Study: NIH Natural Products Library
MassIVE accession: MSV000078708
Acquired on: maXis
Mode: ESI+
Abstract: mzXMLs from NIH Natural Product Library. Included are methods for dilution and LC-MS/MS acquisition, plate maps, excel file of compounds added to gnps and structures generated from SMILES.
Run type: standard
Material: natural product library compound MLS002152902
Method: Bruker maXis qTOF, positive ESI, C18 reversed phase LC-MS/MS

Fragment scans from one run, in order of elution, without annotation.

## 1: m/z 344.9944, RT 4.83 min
[152.0703, 320]
[197.0663, 417]
[212.0393, 408]
[223.0752, 1000]
[239.0047, 214]
[250.0651, 272]
[251.0680, 680]
[252.0613, 515]
[252.0834, 340]
[315.0403, 485]

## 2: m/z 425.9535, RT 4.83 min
[193.1134, 608]
[241.0900, 340]
[242.0884, 855]
[261.9713, 608]
[309.0732, 1000]
[311.0787, 433]
[314.8743, 351]
[327.1909, 443]
[334.1156, 412]
[380.1030, 381]

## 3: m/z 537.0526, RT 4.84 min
[155.0124, 291]
[211.0804, 1000]
[213.0961, 668]
[255.1198, 343]
[356.0617, 337]
[381.4351, 360]
[387.1078, 285]
[391.7148, 320]
[467.2282, 332]
[534.1895, 413]

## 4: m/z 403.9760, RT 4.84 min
[106.9819, 40]
[129.0707, 41]
[157.0621, 40]
[185.0964, 66]
[198.0623, 57]
[213.0937, 164]
[214.0921, 37]
[241.0866, 1000]
[242.0904, 130]
[243.0965, 43]

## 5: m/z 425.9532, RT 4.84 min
[200.1883, 458]
[214.0933, 531]
[241.0858, 823]
[242.0947, 542]
[295.1887, 458]
[308.1056, 552]
[309.0717, 1000]
[310.0896, 500]
[339.1020, 615]
[412.1061, 469]

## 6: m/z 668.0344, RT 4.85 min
[116.9147, 465]
[132.0772, 340]
[241.0816, 1000]
[242.0775, 410]
[273.1896, 312]
[455.1710, 354]
[528.9812, 333]
[536.9761, 375]
[537.2462, 458]
[538.2465, 326]

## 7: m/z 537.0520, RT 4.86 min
[121.0654, 920]
[211.0816, 970]
[212.0905, 910]
[213.0999, 1000]
[254.0986, 670]
[264.9044, 550]
[347.1267, 580]
[369.2279, 580]
[433.1680, 620]
[503.1931, 560]

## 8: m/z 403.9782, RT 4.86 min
[129.0639, 79]
[142.0766, 76]
[198.0688, 83]
[212.0915, 88]
[213.0914, 415]
[214.0939, 96]
[224.9202, 80]
[241.0846, 1000]
[242.0898, 251]
[289.0657, 75]

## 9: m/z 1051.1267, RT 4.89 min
[267.8346, 167]
[397.8643, 180]
[464.2650, 180]
[475.7552, 167]
[536.7183, 167]
[537.2377, 1000]
[538.2311, 539]
[538.2707, 196]
[538.9246, 177]
[851.3602, 180]

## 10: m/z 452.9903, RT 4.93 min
[123.0554, 807]
[124.0731, 807]
[156.9234, 825]
[267.9513, 790]
[268.0914, 807]
[270.9144, 1000]
[289.0721, 965]
[290.0725, 1000]
[332.0759, 842]
[403.3968, 807]

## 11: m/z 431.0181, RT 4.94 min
[106.1395, 505]
[107.9619, 516]
[145.0694, 688]
[191.0692, 419]
[203.0593, 430]
[241.0826, 1000]
[242.0869, 409]
[254.0652, 441]
[269.0765, 452]
[309.0702, 409]

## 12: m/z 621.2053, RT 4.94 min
[132.9867, 923]
[179.9748, 731]
[215.1252, 808]
[216.9183, 1000]
[241.0735, 827]
[308.0493, 750]
[356.7977, 942]
[409.7172, 692]
[507.8420, 750]
[513.3601, 769]

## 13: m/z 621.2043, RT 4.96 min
[205.1721, 678]
[241.0878, 1000]
[242.0928, 506]
[255.3136, 425]
[269.0767, 460]
[336.9722, 448]
[429.2623, 540]
[480.0969, 494]
[487.2973, 425]
[537.3911, 471]

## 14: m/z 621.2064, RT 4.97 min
[102.0682, 379]
[237.1284, 395]
[241.0809, 1000]
[283.0638, 355]
[295.1921, 435]
[339.1826, 355]
[348.0033, 371]
[366.8911, 355]
[450.1573, 387]
[572.2562, 379]

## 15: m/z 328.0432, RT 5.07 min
[103.0721, 179]
[141.0798, 168]
[142.0792, 210]
[154.0723, 134]
[161.1278, 131]
[182.0772, 186]
[213.0932, 306]
[241.0854, 1000]
[242.0927, 210]
[302.0778, 155]

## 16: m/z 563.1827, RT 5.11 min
[180.0122, 737]
[241.0877, 894]
[257.8415, 789]
[309.1352, 754]
[337.1011, 930]
[339.0136, 859]
[350.1448, 894]
[368.8719, 947]
[374.9092, 1000]
[436.9827, 965]

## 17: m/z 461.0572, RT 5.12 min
[117.0975, 909]
[150.9677, 841]
[179.1001, 841]
[192.0967, 841]
[205.0009, 796]
[235.0150, 1000]
[249.1183, 909]
[301.8766, 909]
[381.1042, 978]
[420.1442, 818]

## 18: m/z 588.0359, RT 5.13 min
[121.1048, 101]
[166.0915, 103]
[265.0304, 99]
[267.1021, 963]
[269.1011, 101]
[281.1171, 225]
[282.1367, 103]
[309.1125, 1000]
[310.1186, 272]
[366.1355, 127]

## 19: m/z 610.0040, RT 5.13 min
[221.0741, 265]
[307.1417, 190]
[330.1093, 213]
[404.9331, 190]
[406.1317, 407]
[417.1511, 199]
[463.1468, 1000]
[464.1529, 360]
[465.1692, 194]
[550.3960, 194]

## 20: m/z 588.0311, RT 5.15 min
[173.0815, 138]
[241.0830, 138]
[245.0080, 144]
[263.9270, 138]
[267.1029, 726]
[268.1057, 346]
[269.1126, 156]
[281.1138, 360]
[309.1125, 1000]
[310.1154, 294]

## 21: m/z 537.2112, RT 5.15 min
[134.9749, 796]
[188.9268, 729]
[197.1054, 1000]
[228.0712, 712]
[294.8502, 763]
[322.9958, 847]
[342.0145, 763]
[385.1679, 847]
[437.1953, 712]
[454.9331, 881]

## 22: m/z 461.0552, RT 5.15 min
[167.9901, 869]
[187.1446, 790]
[204.1500, 974]
[242.0915, 1000]
[249.1186, 921]
[258.9103, 842]
[303.0331, 895]
[375.8582, 790]
[401.1378, 605]
[459.3502, 737]

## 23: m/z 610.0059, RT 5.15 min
[157.9677, 354]
[245.7406, 379]
[258.9904, 422]
[280.0148, 466]
[360.1367, 362]
[361.9633, 405]
[407.1266, 440]
[458.1267, 354]
[463.1458, 1000]
[550.2939, 431]

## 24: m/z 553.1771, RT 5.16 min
[113.0033, 526]
[122.0640, 463]
[128.9554, 568]
[136.0592, 421]
[141.0017, 432]
[213.0142, 432]
[241.0859, 1000]
[269.0702, 779]
[330.0699, 442]
[508.0667, 432]

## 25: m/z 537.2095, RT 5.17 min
[236.1608, 782]
[271.0424, 860]
[276.0523, 782]
[319.1371, 750]
[322.0412, 657]
[343.8277, 766]
[388.9503, 610]
[401.2134, 1000]
[402.6739, 610]
[452.7748, 641]

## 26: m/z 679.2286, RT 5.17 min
[146.0853, 735]
[151.0803, 719]
[266.0133, 703]
[398.3284, 641]
[473.0841, 657]
[557.2159, 625]
[559.2191, 641]
[579.4583, 1000]
[619.2217, 641]
[624.6069, 672]

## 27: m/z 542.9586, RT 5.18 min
[128.9576, 653]
[129.0231, 681]
[132.9891, 694]
[190.9538, 750]
[195.9809, 625]
[212.1639, 639]
[246.9495, 625]
[304.0768, 1000]
[323.0387, 833]
[355.0220, 611]

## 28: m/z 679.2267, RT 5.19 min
[156.9511, 690]
[177.0498, 634]
[411.2415, 648]
[461.7674, 816]
[468.1058, 648]
[478.1259, 1000]
[537.3907, 690]
[541.3289, 704]
[565.1290, 648]
[642.2987, 789]

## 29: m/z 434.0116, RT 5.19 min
[125.9043, 35]
[143.0890, 40]
[149.1417, 30]
[189.0771, 31]
[198.0638, 30]
[213.0880, 181]
[215.0931, 32]
[241.0859, 1000]
[242.0884, 201]
[269.0841, 58]

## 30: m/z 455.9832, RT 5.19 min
[110.1358, 144]
[201.0874, 138]
[241.0915, 251]
[284.0959, 130]
[292.0679, 138]
[309.0749, 1000]
[309.1060, 158]
[310.0764, 208]
[311.0785, 189]
[454.2157, 135]

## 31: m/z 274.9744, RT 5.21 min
[128.9869, 364]
[142.0126, 421]
[146.0275, 464]
[154.0252, 400]
[155.0222, 371]
[163.0330, 407]
[164.0281, 407]
[170.0418, 379]
[213.0885, 529]
[241.0874, 1000]

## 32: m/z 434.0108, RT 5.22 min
[185.0958, 20]
[213.0908, 158]
[214.0967, 24]
[241.0858, 1000]
[242.0894, 187]

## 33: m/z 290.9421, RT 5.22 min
[161.1832, 350]
[164.0303, 759]
[166.0275, 365]
[173.0356, 1000]
[245.7374, 321]
[251.0478, 401]
[253.0796, 314]
[272.0261, 350]
[272.0589, 328]
[273.0644, 438]

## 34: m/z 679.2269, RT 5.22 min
[275.0710, 758]
[317.8405, 758]
[341.0248, 1000]
[350.0182, 871]
[351.1436, 839]
[362.9975, 839]
[399.6879, 726]
[470.1362, 774]
[488.3476, 855]
[489.0956, 710]

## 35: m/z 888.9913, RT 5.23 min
[188.0699, 43]
[269.0776, 45]
[291.0561, 69]
[309.0731, 420]
[310.0719, 126]
[456.1398, 1000]
[457.1422, 285]
[458.1503, 139]
[459.1408, 48]
[478.1308, 41]

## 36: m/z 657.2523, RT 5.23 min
[117.0910, 1000]
[157.8650, 848]
[173.0369, 522]
[175.1298, 598]
[275.0510, 652]
[407.0507, 543]
[407.1672, 707]
[407.2475, 478]
[409.1716, 478]
[573.1608, 478]

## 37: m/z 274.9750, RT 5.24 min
[129.0709, 466]
[146.0232, 448]
[147.0081, 552]
[149.0276, 466]
[154.0800, 457]
[173.0337, 500]
[218.0660, 543]
[223.0615, 457]
[241.0841, 1000]
[242.0924, 629]

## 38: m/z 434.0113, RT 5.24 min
[182.0703, 22]
[198.0714, 29]
[213.0899, 160]
[214.0956, 41]
[241.0865, 1000]
[242.0894, 211]
[269.0824, 48]

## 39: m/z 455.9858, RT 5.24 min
[114.9517, 113]
[127.0325, 99]
[164.1096, 103]
[188.0742, 155]
[207.9813, 94]
[241.0845, 233]
[291.0634, 132]
[292.0613, 143]
[309.0738, 1000]
[310.0714, 260]

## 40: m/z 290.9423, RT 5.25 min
[142.0127, 338]
[161.0267, 312]
[164.0286, 1000]
[173.0352, 338]
[181.0660, 669]
[237.0713, 416]
[253.0639, 364]
[272.0568, 338]
[272.0854, 487]
[274.0390, 416]

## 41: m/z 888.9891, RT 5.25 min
[290.2513, 112]
[299.9437, 126]
[309.0731, 517]
[310.0716, 201]
[393.2919, 138]
[405.0258, 158]
[415.7869, 121]
[456.1421, 1000]
[457.1436, 223]
[675.9281, 119]

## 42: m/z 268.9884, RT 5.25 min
[143.0201, 527]
[143.0868, 593]
[157.0660, 648]
[164.0306, 1000]
[165.1287, 561]
[205.1123, 527]
[214.1282, 626]
[241.0552, 626]
[241.0845, 835]
[259.0480, 527]

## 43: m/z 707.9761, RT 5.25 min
[204.9385, 108]
[253.0924, 98]
[254.0955, 169]
[275.9797, 108]
[309.0722, 673]
[310.0772, 217]
[311.0787, 112]
[429.4645, 100]
[456.1400, 1000]
[457.1443, 421]

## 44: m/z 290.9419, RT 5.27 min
[134.9402, 590]
[146.0204, 930]
[155.0248, 980]
[164.0308, 890]
[173.0362, 1000]
[174.0280, 630]
[178.0656, 510]
[193.0387, 530]
[243.0865, 510]
[253.0779, 750]

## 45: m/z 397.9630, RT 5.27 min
[166.0225, 288]
[175.1404, 305]
[240.0951, 271]
[250.0744, 299]
[251.0511, 271]
[272.0571, 1000]
[273.0481, 294]
[275.0447, 288]
[281.0676, 294]
[342.0770, 271]

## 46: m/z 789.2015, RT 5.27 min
[198.9932, 181]
[257.2285, 158]
[358.0133, 169]
[396.0794, 212]
[456.1352, 161]
[478.1408, 165]
[537.3967, 1000]
[538.3995, 338]
[539.4060, 177]
[547.1562, 181]

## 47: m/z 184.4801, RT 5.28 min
[113.9680, 790]
[116.9728, 631]
[137.0313, 982]
[146.0156, 790]
[152.0614, 649]
[153.0713, 737]
[159.0351, 825]
[164.0344, 1000]
[173.0409, 649]
[181.0606, 965]

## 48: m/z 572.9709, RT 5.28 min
[241.0852, 198]
[269.0787, 49]
[291.0636, 93]
[309.0721, 397]
[378.0921, 105]
[380.0903, 130]
[381.0949, 50]
[426.0962, 1000]
[427.0985, 239]
[428.0966, 64]

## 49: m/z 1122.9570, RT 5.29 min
[269.0808, 35]
[309.0705, 35]
[380.0888, 36]
[426.0970, 420]
[427.0977, 86]
[428.0974, 37]
[573.1650, 1000]
[574.1674, 278]
[575.1664, 118]
[576.1621, 29]

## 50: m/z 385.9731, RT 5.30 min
[142.0742, 214]
[167.0831, 209]
[170.0669, 191]
[184.0453, 209]
[213.0893, 368]
[213.7960, 205]
[214.0871, 186]
[241.0854, 1000]
[269.2788, 200]
[297.0514, 218]

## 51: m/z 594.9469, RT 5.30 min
[210.0460, 959]
[222.0161, 485]
[235.0802, 677]
[264.0560, 495]
[305.0872, 545]
[330.0635, 1000]
[334.1062, 626]
[343.0233, 485]
[360.0850, 505]
[392.4511, 515]

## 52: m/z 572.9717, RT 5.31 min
[241.0860, 328]
[269.0776, 69]
[291.0615, 98]
[309.0734, 385]
[310.0746, 96]
[378.0931, 113]
[380.0901, 135]
[426.0973, 1000]
[427.1019, 216]
[428.0960, 67]

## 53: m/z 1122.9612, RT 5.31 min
[309.0720, 40]
[380.0907, 36]
[408.0838, 20]
[426.0979, 465]
[427.1012, 90]
[428.0966, 28]
[573.1664, 1000]
[574.1689, 283]
[575.1679, 106]

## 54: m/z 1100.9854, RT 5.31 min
[241.0865, 555]
[242.0894, 78]
[269.0810, 1000]
[270.0839, 158]
[271.0868, 24]
[338.0992, 31]
[386.1057, 113]
[387.1088, 36]

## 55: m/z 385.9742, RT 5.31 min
[119.0852, 118]
[119.9795, 140]
[199.0773, 130]
[213.0805, 130]
[213.0985, 143]
[221.0445, 127]
[241.0838, 1000]
[242.0980, 158]
[251.0162, 130]
[285.0392, 127]

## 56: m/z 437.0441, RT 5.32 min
[115.0519, 462]
[119.0917, 516]
[169.0544, 473]
[186.0271, 462]
[192.1243, 678]
[196.8147, 452]
[198.0648, 538]
[235.0731, 430]
[303.1213, 1000]
[338.0505, 473]

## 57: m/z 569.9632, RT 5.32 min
[241.0847, 687]
[242.0901, 147]
[269.0786, 168]
[291.0633, 95]
[309.0721, 412]
[310.0760, 63]
[378.0919, 131]
[380.0916, 108]
[426.0973, 1000]
[427.0995, 163]

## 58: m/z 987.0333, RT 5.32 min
[269.0799, 68]
[291.0631, 55]
[378.0906, 100]
[380.0871, 86]
[426.0975, 417]
[427.1002, 194]
[437.1996, 73]
[573.1659, 1000]
[574.1678, 404]
[575.1650, 177]

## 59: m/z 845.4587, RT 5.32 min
[241.0854, 1000]
[269.0807, 694]
[324.0521, 166]
[437.1916, 180]
[497.1237, 224]
[570.1577, 566]
[570.6573, 183]
[589.1354, 274]
[590.1406, 190]
[607.1456, 311]

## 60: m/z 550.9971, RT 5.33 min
[213.0904, 62]
[241.0871, 1000]
[242.0897, 177]
[269.0812, 135]
[270.0840, 27]

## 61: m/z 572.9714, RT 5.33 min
[241.0864, 343]
[242.0892, 63]
[269.0800, 99]
[291.0618, 170]
[309.0739, 523]
[310.0759, 96]
[378.0963, 127]
[380.0926, 143]
[426.0974, 1000]
[427.0993, 226]

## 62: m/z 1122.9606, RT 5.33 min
[269.0801, 48]
[309.0723, 53]
[380.0926, 28]
[408.0834, 27]
[426.0985, 368]
[427.1005, 109]
[428.0966, 39]
[573.1659, 1000]
[574.1693, 277]
[575.1702, 104]

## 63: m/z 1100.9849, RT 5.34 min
[120.0790, 36]
[241.0867, 510]
[242.0887, 132]
[269.0805, 1000]
[270.0840, 266]
[358.1139, 39]
[386.1037, 168]
[387.1066, 65]
[437.2078, 30]
[595.1375, 33]

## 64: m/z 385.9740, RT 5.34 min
[97.0327, 474]
[114.1019, 505]
[136.9195, 464]
[138.0654, 433]
[151.0070, 454]
[173.1313, 443]
[222.0193, 649]
[241.0870, 1000]
[242.0851, 835]
[300.0539, 423]

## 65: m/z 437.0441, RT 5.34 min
[136.0151, 708]
[195.1376, 708]
[235.0153, 584]
[245.1981, 708]
[263.0644, 677]
[297.9684, 923]
[304.0699, 1000]
[304.1219, 662]
[304.9138, 892]
[389.8576, 800]

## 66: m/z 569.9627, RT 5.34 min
[241.0866, 379]
[269.0785, 72]
[290.0764, 61]
[291.0633, 112]
[309.0732, 549]
[378.0977, 87]
[380.0869, 67]
[408.0883, 65]
[426.0959, 1000]
[427.1017, 207]

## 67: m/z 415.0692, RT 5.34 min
[107.0846, 208]
[119.0852, 977]
[131.8485, 182]
[182.0663, 170]
[199.0746, 182]
[199.1084, 189]
[227.0669, 1000]
[257.0211, 220]
[269.0857, 332]
[281.0782, 178]

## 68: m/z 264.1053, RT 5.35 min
[102.1346, 139]
[103.1246, 77]
[111.1135, 80]
[115.8968, 152]
[121.0654, 1000]
[122.0705, 97]
[152.0727, 104]
[166.0815, 112]
[180.9402, 87]
[216.9303, 134]

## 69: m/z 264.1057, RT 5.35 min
[98.9832, 96]
[102.1285, 83]
[110.9750, 117]
[119.0493, 112]
[121.0652, 1000]
[122.0676, 104]
[158.9221, 55]
[212.1058, 109]
[232.0861, 99]
[244.7493, 49]

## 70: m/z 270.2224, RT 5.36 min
[101.0272, 196]
[135.0696, 152]
[136.9893, 134]
[156.1716, 201]
[158.1887, 1000]
[159.1906, 165]
[211.8045, 174]
[215.0552, 165]
[229.1001, 214]
[236.2464, 170]

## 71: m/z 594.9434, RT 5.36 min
[187.9267, 672]
[195.8192, 803]
[204.1442, 688]
[210.0499, 1000]
[297.1305, 672]
[356.0876, 770]
[375.8039, 820]
[489.2849, 885]
[547.1605, 721]
[591.3714, 836]

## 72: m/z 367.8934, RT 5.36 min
[132.1183, 62]
[241.0800, 52]
[242.0828, 1000]
[243.0860, 138]
[320.9997, 130]
[323.0002, 178]
[334.0410, 45]
[339.0088, 73]
[341.0101, 99]
[342.0123, 73]

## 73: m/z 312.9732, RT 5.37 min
[120.0820, 838]
[145.0815, 618]
[149.0736, 721]
[185.9511, 1000]
[189.1018, 809]
[211.0520, 544]
[212.0789, 544]
[241.0828, 529]
[245.1792, 559]
[268.2577, 809]

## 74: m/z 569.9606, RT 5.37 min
[120.0871, 277]
[141.0063, 244]
[176.8751, 239]
[241.0888, 502]
[253.0922, 239]
[290.9363, 268]
[309.0673, 296]
[408.0966, 253]
[426.0999, 1000]
[427.0914, 357]

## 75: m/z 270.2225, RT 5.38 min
[98.9753, 579]
[120.9494, 877]
[131.9788, 649]
[141.0726, 684]
[156.1779, 684]
[158.1926, 1000]
[166.0224, 877]
[189.0580, 754]
[196.0895, 509]
[227.1762, 632]

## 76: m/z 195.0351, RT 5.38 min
[95.0451, 124]
[96.0490, 333]
[116.9361, 240]
[121.0255, 1000]
[135.0789, 248]
[149.0569, 271]
[151.0509, 372]
[155.8634, 70]
[167.0678, 380]
[174.9731, 318]

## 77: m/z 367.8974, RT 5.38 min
[214.0640, 109]
[238.1253, 125]
[242.0828, 1000]
[292.0645, 87]
[315.0751, 102]
[321.0054, 125]
[322.0040, 109]
[324.0266, 96]
[339.0136, 109]
[341.0105, 479]

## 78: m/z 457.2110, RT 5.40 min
[107.0847, 725]
[123.1172, 517]
[133.1022, 683]
[147.1166, 642]
[161.1342, 500]
[163.1549, 742]
[175.1481, 1000]
[189.1577, 900]
[201.1654, 508]
[392.1753, 542]

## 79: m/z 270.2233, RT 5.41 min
[102.0983, 511]
[116.9877, 1000]
[121.1004, 894]
[149.0566, 745]
[158.1902, 872]
[206.9891, 851]
[210.0931, 1000]
[213.1447, 894]
[224.1952, 383]
[254.2047, 872]

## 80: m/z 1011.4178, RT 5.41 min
[220.9350, 75]
[374.2967, 72]
[424.1189, 70]
[443.8324, 71]
[454.8180, 64]
[537.3943, 1000]
[538.3970, 471]
[539.3962, 193]
[539.4793, 64]
[645.6368, 65]

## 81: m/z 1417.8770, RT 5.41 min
[305.1916, 191]
[455.0303, 209]
[497.3597, 1000]
[498.3598, 617]
[499.3730, 343]
[860.6168, 177]
[943.7245, 162]
[944.0016, 700]
[944.9931, 227]
[1030.0936, 206]

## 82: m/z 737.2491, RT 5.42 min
[156.9486, 941]
[185.8887, 804]
[211.0491, 921]
[261.1759, 804]
[266.2169, 1000]
[345.8158, 824]
[457.1768, 824]
[491.7620, 941]
[597.7383, 902]
[699.1811, 1000]

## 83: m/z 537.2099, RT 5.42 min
[195.1400, 506]
[227.0709, 620]
[290.0777, 658]
[309.0944, 570]
[326.9814, 532]
[369.8699, 582]
[379.2412, 544]
[436.7077, 671]
[493.3252, 570]
[497.3601, 1000]

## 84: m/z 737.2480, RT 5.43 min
[155.1087, 1000]
[261.1217, 855]
[263.1736, 764]
[293.9037, 709]
[368.9862, 782]
[393.1451, 837]
[515.2960, 800]
[656.0552, 837]
[670.1077, 746]
[735.5366, 764]

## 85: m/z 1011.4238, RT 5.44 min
[269.0860, 167]
[426.9678, 160]
[501.1717, 167]
[537.3898, 1000]
[537.4413, 279]
[538.3881, 488]
[539.3896, 293]
[784.2896, 167]
[787.9335, 146]
[851.5665, 157]

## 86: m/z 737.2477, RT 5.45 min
[135.0072, 929]
[193.0801, 1000]
[248.1331, 789]
[265.1084, 754]
[266.1788, 667]
[401.1017, 684]
[598.6878, 772]
[697.8191, 737]
[732.6431, 719]
[734.9020, 701]

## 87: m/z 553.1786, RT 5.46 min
[152.9181, 261]
[168.9355, 293]
[241.0835, 1000]
[242.0929, 535]
[243.0988, 274]
[252.0327, 268]
[269.0898, 732]
[270.0863, 484]
[400.9383, 274]
[551.2652, 299]

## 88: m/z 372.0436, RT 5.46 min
[195.9419, 267]
[233.0574, 298]
[242.0799, 460]
[243.0920, 1000]
[244.0944, 590]
[261.0699, 280]
[261.0991, 553]
[268.2578, 248]
[272.0820, 273]
[289.0998, 379]

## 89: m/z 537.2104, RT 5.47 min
[175.9897, 917]
[273.1569, 625]
[289.2080, 687]
[294.9290, 730]
[310.1003, 646]
[351.1777, 750]
[369.1899, 896]
[402.7781, 896]
[410.3224, 687]
[500.0108, 1000]

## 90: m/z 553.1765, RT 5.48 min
[241.0847, 1000]
[263.1195, 292]
[269.0811, 1000]
[275.0681, 285]
[321.2458, 431]
[377.4576, 358]
[437.1930, 416]
[489.8273, 358]
[550.2617, 299]
[550.8501, 438]

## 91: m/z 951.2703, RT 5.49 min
[305.0948, 64]
[384.6606, 72]
[401.0584, 60]
[437.1932, 1000]
[438.1925, 228]
[439.1949, 123]
[537.3982, 149]
[539.3860, 60]
[674.7700, 69]
[936.1112, 69]

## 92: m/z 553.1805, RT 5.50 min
[115.9633, 322]
[144.0836, 366]
[183.1367, 357]
[241.0887, 1000]
[269.0865, 428]
[270.0792, 366]
[322.0486, 447]
[414.8215, 348]
[419.2028, 339]
[422.0356, 455]

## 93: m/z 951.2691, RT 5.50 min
[291.0588, 203]
[297.2851, 215]
[304.1254, 219]
[347.9364, 186]
[435.1295, 177]
[437.1941, 1000]
[439.1971, 177]
[440.2176, 186]
[537.3879, 544]
[539.4000, 177]

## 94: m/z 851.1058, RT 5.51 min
[134.9976, 296]
[337.1076, 553]
[357.7762, 283]
[413.2826, 333]
[437.1830, 1000]
[438.1933, 314]
[537.3957, 340]
[587.1011, 321]
[646.9531, 258]
[700.7615, 258]

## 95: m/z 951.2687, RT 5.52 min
[132.9868, 223]
[134.0838, 245]
[325.2173, 223]
[415.1458, 261]
[436.1971, 397]
[437.1888, 1000]
[438.1985, 337]
[537.3887, 505]
[538.3987, 451]
[807.0556, 228]

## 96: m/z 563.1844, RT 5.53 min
[117.0912, 804]
[120.9714, 1000]
[129.0933, 843]
[220.9057, 686]
[242.0853, 627]
[257.7427, 863]
[334.8164, 765]
[448.8618, 765]
[452.1484, 667]
[561.4052, 784]

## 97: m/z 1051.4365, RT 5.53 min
[121.0611, 312]
[174.1252, 261]
[286.0989, 261]
[537.3973, 943]
[538.3952, 1000]
[539.4171, 267]
[573.1659, 256]
[662.1215, 261]
[728.1896, 301]
[811.2507, 278]

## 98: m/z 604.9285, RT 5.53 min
[264.0757, 408]
[280.0515, 418]
[290.0885, 521]
[294.1739, 439]
[334.1053, 1000]
[335.1158, 847]
[337.1039, 623]
[386.9355, 449]
[458.0705, 786]
[460.0759, 653]

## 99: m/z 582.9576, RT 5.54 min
[141.0679, 111]
[157.1058, 105]
[212.0508, 107]
[241.0860, 1000]
[242.0870, 452]
[243.0833, 93]
[269.0804, 284]
[270.0733, 116]
[438.1960, 116]
[449.1779, 123]

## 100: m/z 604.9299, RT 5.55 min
[138.0162, 297]
[149.0178, 331]
[290.0748, 273]
[300.7817, 279]
[335.1088, 471]
[337.1027, 1000]
[338.1009, 395]
[358.1601, 285]
[458.0680, 459]
[458.1095, 326]

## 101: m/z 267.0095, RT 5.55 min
[103.0497, 69]
[115.0563, 95]
[149.8279, 76]
[165.0674, 176]
[165.0979, 65]
[182.0723, 72]
[183.0842, 234]
[184.0861, 85]
[239.0696, 1000]
[240.0737, 109]

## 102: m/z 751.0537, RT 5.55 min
[131.0703, 388]
[220.9440, 483]
[337.1078, 474]
[368.8989, 431]
[374.1930, 448]
[422.1663, 414]
[437.1890, 1000]
[445.2090, 354]
[487.0819, 517]
[489.0649, 612]

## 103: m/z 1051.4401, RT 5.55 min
[145.0096, 239]
[158.9622, 250]
[334.9547, 222]
[365.1089, 261]
[537.3911, 1000]
[538.3987, 544]
[565.6761, 211]
[627.1461, 228]
[749.5201, 239]
[754.1587, 233]

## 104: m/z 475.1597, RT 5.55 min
[121.0063, 592]
[121.9914, 694]
[163.1118, 734]
[200.0333, 755]
[242.9437, 1000]
[264.9075, 674]
[278.0134, 632]
[279.2160, 898]
[291.1639, 653]
[307.0547, 714]

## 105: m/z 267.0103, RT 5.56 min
[137.0243, 61]
[153.0688, 62]
[155.0850, 150]
[165.0704, 232]
[182.0716, 39]
[183.0805, 249]
[184.0827, 42]
[193.0737, 45]
[239.0697, 1000]
[240.0744, 95]

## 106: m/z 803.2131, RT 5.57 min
[289.0860, 53]
[291.2010, 42]
[369.2113, 37]
[370.1573, 40]
[455.1109, 38]
[522.7551, 38]
[537.3916, 1000]
[538.3960, 478]
[539.3896, 176]
[540.3931, 42]

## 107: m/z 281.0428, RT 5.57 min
[97.9897, 403]
[105.0676, 344]
[128.0956, 437]
[132.0450, 269]
[133.0648, 1000]
[134.0699, 403]
[183.0907, 454]
[219.1812, 319]
[219.8300, 386]
[220.1901, 269]

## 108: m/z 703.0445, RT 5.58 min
[133.0670, 91]
[239.0751, 106]
[289.0822, 169]
[351.1323, 116]
[401.1533, 100]
[428.6600, 120]
[435.5193, 140]
[436.1841, 181]
[437.1924, 1000]
[438.1931, 508]

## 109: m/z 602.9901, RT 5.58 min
[167.0728, 182]
[219.1076, 182]
[269.9161, 164]
[279.0894, 150]
[337.1039, 1000]
[338.1061, 269]
[352.0540, 154]
[435.1746, 171]
[537.4003, 164]
[601.3444, 210]

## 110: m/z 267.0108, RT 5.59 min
[103.0538, 71]
[137.0239, 137]
[141.0710, 76]
[155.0864, 123]
[165.0699, 238]
[166.0746, 81]
[182.0721, 71]
[183.0801, 297]
[239.0704, 1000]
[240.0738, 183]

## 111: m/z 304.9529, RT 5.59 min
[132.0587, 475]
[133.0693, 394]
[165.0671, 293]
[168.9767, 495]
[197.0437, 485]
[212.2318, 1000]
[213.2395, 515]
[302.3056, 424]

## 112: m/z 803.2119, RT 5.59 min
[324.0766, 40]
[324.1482, 37]
[434.1621, 36]
[464.8687, 53]
[473.8719, 38]
[529.9238, 35]
[537.3939, 1000]
[538.3962, 258]
[539.3955, 137]
[668.9958, 43]

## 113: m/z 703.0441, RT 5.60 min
[120.0770, 265]
[241.0816, 351]
[270.0807, 365]
[289.0748, 365]
[307.1033, 251]
[343.1302, 232]
[392.4393, 228]
[435.1701, 464]
[436.1820, 313]
[437.1928, 1000]

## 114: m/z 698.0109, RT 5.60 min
[120.0815, 190]
[241.0872, 1000]
[242.0876, 354]
[269.0815, 735]
[270.0819, 377]
[338.1001, 179]
[339.1010, 219]
[350.1364, 285]
[435.1693, 153]
[582.0621, 167]

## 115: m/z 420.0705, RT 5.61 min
[129.0683, 368]
[225.0363, 412]
[304.8336, 456]
[311.0643, 377]
[317.1383, 430]
[335.1433, 377]
[347.0857, 1000]
[365.0967, 746]
[373.6540, 360]
[417.1105, 430]

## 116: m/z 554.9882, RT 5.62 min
[103.1184, 359]
[209.0991, 268]
[242.0943, 301]
[289.0860, 1000]
[293.1402, 268]
[307.9725, 294]
[315.8070, 340]
[323.1601, 248]
[410.1645, 281]
[474.2620, 229]

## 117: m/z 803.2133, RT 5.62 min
[324.1555, 186]
[404.3727, 168]
[406.2836, 230]
[407.1806, 230]
[439.8623, 164]
[464.1482, 248]
[536.1502, 164]
[537.3869, 1000]
[538.3918, 591]
[539.3972, 245]

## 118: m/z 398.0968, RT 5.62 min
[105.0086, 97]
[120.0754, 118]
[121.0645, 1000]
[121.1158, 84]
[122.0690, 189]
[167.0780, 90]
[259.1631, 118]
[280.0578, 84]
[295.1884, 82]
[357.1357, 86]
